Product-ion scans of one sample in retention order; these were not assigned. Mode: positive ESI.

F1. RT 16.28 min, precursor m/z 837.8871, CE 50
<peaks>
110.0713,999
120.0807,375
410.9965,298
470.9076,309
709.1750,291
</peaks>

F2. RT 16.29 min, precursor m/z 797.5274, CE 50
<peaks>
466.2815,249
467.1885,417
484.2904,261
497.2118,276
538.2276,361
546.2653,149
553.3111,423
554.3174,194
594.3152,211
595.3235,186
637.3274,159
654.3608,775
655.3654,195
656.3657,245
676.3918,198
682.3579,173
693.8895,259
728.9059,215
750.4287,230
767.4411,999
768.4537,358
772.4241,247
</peaks>

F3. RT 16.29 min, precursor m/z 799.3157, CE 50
<peaks>
448.2315,696
654.3517,999
655.3666,804
</peaks>

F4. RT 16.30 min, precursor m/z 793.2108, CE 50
<peaks>
534.8026,930
666.6027,999
</peaks>

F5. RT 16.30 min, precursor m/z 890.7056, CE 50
<peaks>
405.2263,199
412.2203,193
467.1909,231
476.2660,209
524.2429,260
546.2603,196
553.3109,436
554.2963,302
607.3497,189
637.3383,278
654.3569,915
655.3643,292
693.3854,325
749.4452,232
759.9113,213
767.4397,999
768.4487,509
772.4287,282
791.4122,268
813.4219,250
820.4818,295
866.5056,429
867.4952,213
</peaks>

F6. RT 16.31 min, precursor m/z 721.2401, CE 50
<peaks>
412.2169,999
</peaks>

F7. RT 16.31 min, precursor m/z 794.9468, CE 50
<peaks>
84.0809,989
86.1185,801
94.0401,791
104.0565,875
110.0714,947
135.0810,790
141.8176,907
165.0832,999
177.0003,804
189.0778,917
256.1344,812
277.1024,820
277.7607,946
297.7443,816
330.8456,941
340.9976,831
372.3833,819
442.4727,796
506.9429,948
511.9470,883
522.5482,833
541.4523,940
546.2867,904
553.8154,901
625.5185,803
628.6798,926
658.7899,878
729.2526,909
</peaks>

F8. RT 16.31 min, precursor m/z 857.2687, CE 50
<peaks>
854.5044,999
</peaks>

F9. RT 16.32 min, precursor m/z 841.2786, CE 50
<peaks>
412.2205,207
466.2794,243
467.1862,268
524.2477,366
538.2289,336
553.3065,502
554.3007,240
621.3491,202
636.8445,217
637.3335,214
654.3600,999
655.3611,401
656.3681,275
693.3760,273
708.3679,219
749.4468,295
767.4449,907
768.4427,434
772.4229,327
772.9297,282
795.4158,202
808.4502,203
820.4818,249
821.4778,194
</peaks>

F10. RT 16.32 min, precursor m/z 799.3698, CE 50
<peaks>
497.2104,732
553.3190,743
654.3631,999
749.4474,844
</peaks>

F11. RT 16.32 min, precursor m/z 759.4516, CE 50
<peaks>
594.8300,999
</peaks>

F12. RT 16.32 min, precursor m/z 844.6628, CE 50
<peaks>
480.2515,869
578.4085,872
633.4842,999
637.3406,874
</peaks>

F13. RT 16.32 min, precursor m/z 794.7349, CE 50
<peaks>
499.8765,999
</peaks>

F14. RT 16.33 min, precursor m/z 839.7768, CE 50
<peaks>
110.0714,999
120.0807,362
129.1024,431
132.0802,157
</peaks>

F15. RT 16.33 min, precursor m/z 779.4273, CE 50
<peaks>
531.5840,999
759.8527,923
</peaks>

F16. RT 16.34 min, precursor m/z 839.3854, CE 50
<peaks>
110.0715,999
120.0810,668
129.1026,467
310.9526,264
714.2930,263
732.1435,257
</peaks>

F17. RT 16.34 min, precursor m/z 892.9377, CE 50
<peaks>
421.3179,340
654.3597,999
767.4376,713
866.5066,582
</peaks>

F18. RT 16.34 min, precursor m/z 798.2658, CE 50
<peaks>
767.4413,999
</peaks>

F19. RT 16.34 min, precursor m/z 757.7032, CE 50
<peaks>
400.1641,462
467.1877,647
637.3408,488
643.4918,432
654.3575,999
693.4008,561
749.4335,796
752.1639,559
</peaks>

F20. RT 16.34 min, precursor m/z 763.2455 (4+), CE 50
<peaks>
210.6129,780
228.4162,820
253.3073,770
818.8660,744
2022.5696,999
</peaks>

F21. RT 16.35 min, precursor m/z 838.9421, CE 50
<peaks>
110.0713,999
120.0812,269
129.1024,331
497.0403,217
</peaks>

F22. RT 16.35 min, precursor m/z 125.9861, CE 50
<peaks>
94.3925,278
94.5525,304
108.0446,999
</peaks>

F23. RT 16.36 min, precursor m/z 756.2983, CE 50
<peaks>
84.0808,655
86.0965,480
110.0714,999
120.0810,250
129.1023,357
</peaks>

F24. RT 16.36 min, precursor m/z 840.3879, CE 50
<peaks>
412.2217,683
654.3670,942
767.4401,999
</peaks>

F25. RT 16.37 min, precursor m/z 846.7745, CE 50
<peaks>
615.7015,668
654.3618,999
837.9514,933
</peaks>

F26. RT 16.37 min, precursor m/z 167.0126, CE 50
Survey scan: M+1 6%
<peaks>
40.6697,91
68.3727,102
84.9597,999
108.0261,92
</peaks>

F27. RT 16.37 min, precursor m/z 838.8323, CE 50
<peaks>
94.0776,272
94.0867,388
110.0716,999
120.0814,615
129.1019,467
420.9574,298
791.1522,312
</peaks>

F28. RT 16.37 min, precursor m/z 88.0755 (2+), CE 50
<peaks>
43.0179,144
43.2668,99
51.6418,132
61.7721,101
70.0650,672
77.7632,113
77.8901,130
86.4097,99
88.0758,999
120.5162,117
127.4319,151
129.8165,125
</peaks>

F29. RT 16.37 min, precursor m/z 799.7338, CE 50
<peaks>
767.4402,999
</peaks>

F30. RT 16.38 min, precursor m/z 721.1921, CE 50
<peaks>
654.3663,999
</peaks>

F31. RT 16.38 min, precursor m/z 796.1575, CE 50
<peaks>
796.8464,850
806.1755,962
5084.2759,999
</peaks>

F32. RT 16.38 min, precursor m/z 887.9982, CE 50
<peaks>
94.1035,461
110.0718,999
120.0812,638
129.1035,402
</peaks>

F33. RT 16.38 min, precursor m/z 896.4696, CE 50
<peaks>
767.4369,999
808.3570,838
</peaks>

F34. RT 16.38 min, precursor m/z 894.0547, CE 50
<peaks>
452.7795,502
654.3572,893
767.4402,999
</peaks>

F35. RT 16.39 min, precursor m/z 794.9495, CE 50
<peaks>
99.7369,826
125.9388,956
238.6459,980
782.4124,999
</peaks>

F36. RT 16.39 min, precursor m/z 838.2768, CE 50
<peaks>
100.9261,239
109.9253,276
110.0716,999
234.2127,240
462.7941,257
476.4299,283
769.1009,249
</peaks>

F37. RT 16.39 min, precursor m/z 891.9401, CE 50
<peaks>
553.3047,651
654.3646,999
767.4388,744
845.4981,719
</peaks>

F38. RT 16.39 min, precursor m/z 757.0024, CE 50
<peaks>
467.1897,505
469.6579,434
553.3130,582
602.8103,480
654.3489,999
656.3548,618
665.0690,474
710.5562,683
749.4523,593
</peaks>

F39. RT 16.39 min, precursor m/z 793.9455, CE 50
<peaks>
84.0806,564
86.0961,571
110.0715,999
122.0376,497
173.9736,514
280.8358,573
462.5663,547
786.3854,526
</peaks>

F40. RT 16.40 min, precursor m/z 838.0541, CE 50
<peaks>
110.0718,999
183.1214,361
323.8217,344
439.7029,366
</peaks>

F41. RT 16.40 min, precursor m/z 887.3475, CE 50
<peaks>
93.0194,251
110.0716,999
120.0812,469
129.1034,494
</peaks>

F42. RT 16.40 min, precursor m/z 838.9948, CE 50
<peaks>
110.0707,999
114.0654,219
120.0811,642
378.1299,222
460.4985,242
</peaks>

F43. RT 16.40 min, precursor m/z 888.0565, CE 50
<peaks>
110.0716,999
120.0807,372
129.1019,353
335.0788,280
</peaks>

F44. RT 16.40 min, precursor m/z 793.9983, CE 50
<peaks>
98.6831,608
116.2396,609
145.2004,618
153.1646,639
228.4231,999
247.0584,634
</peaks>

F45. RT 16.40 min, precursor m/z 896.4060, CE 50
<peaks>
424.2159,947
467.9017,999
</peaks>

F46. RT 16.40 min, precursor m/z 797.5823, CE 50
<peaks>
425.2184,314
467.1877,547
476.2618,326
479.2806,293
524.2508,469
546.2758,302
553.3104,329
636.8409,260
637.3223,368
654.3622,999
655.3709,559
656.3609,285
732.4290,290
749.4474,533
767.4471,827
768.4532,509
773.4292,279
</peaks>

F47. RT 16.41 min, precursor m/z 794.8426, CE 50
<peaks>
84.0810,939
110.0711,999
255.7979,632
572.8964,722
</peaks>

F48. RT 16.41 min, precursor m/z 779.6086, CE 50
<peaks>
486.4144,999
</peaks>

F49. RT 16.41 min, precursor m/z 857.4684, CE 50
<peaks>
468.1259,999
591.3097,968
692.5029,905
</peaks>

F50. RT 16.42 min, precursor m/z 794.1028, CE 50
<peaks>
84.0805,909
110.0716,970
117.2392,969
176.6253,793
228.4207,999
384.6051,808
</peaks>

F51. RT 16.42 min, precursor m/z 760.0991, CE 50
<peaks>
724.6923,999
</peaks>

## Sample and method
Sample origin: Homo sapiens (uninfected)
Instrument: Thermo Orbitrap Exploris 240
Sample: dose: 41 µM; material: red blood cells; health: uninfected; time: 12 h; chromatography: HILIC; Atlantis Premier BEH Z-HILIC (100 x 2.1mm, 1.7um)
Dataset: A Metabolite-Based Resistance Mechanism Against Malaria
